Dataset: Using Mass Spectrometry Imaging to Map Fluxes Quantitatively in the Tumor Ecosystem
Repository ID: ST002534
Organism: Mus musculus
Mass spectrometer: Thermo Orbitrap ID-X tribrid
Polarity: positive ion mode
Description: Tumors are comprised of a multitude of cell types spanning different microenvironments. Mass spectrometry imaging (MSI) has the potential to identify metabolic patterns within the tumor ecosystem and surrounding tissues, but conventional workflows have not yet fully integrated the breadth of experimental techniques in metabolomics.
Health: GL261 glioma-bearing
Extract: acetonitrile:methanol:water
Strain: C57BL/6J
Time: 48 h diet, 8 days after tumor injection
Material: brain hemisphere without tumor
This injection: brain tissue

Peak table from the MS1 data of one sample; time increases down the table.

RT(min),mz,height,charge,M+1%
3.38,138.091,4.3e4,-,-
3.56,665.582,6.8e4,-,-
3.62,788.616,5.9e4,-,-
3.62,304.272,5.7e4,-,-
3.65,304.328,5.1e4,-,-
3.68,121.966,5.0e4,-,-
3.71,304.280,7.1e4,-,-
3.71,76.325,5.7e4,-,-
3.71,123.055,5.5e4,-,-
3.71,202.078,2.1e3,-,-
3.80,136.062,6.5e4,-,-
3.80,213.098,6.3e4,-,-
3.86,194.084,6.6e4,-,-
3.89,239.139,7.2e4,-,-
3.89,139.050,4.5e4,-,-
3.93,616.176,6.9e4,-,-
3.93,105.045,6.7e4,-,-
3.93,214.091,4.3e4,-,-
3.96,123.055,5.1e4,-,-
3.96,80.049,4.6e4,-,-
3.99,140.055,7.4e4,-,-
3.99,114.066,6.0e4,-,-
3.99,688.156,4.6e4,-,-
3.99,138.091,4.1e4,-,-
3.99,116.143,3.3e4,-,-
3.99,207.126,2.8e4,-,-
3.99,132.055,2.7e4,-,-
4.02,144.102,4.5e4,-,-
4.02,263.168,2.7e4,-,-
4.05,141.059,6.6e4,-,-
4.05,88.112,2.3e4,-,-
4.08,194.085,4.9e4,-,-
4.08,104.037,4.1e4,-,-
4.11,119.035,4.9e4,-,-
4.11,190.107,4.5e4,-,-
4.11,269.083,3.1e4,-,-
4.11,292.073,2.9e4,-,-
4.11,293.076,1.5e4,-,-
4.11,332.158,1.2e4,-,-
4.11,278.118,1.2e4,-,-
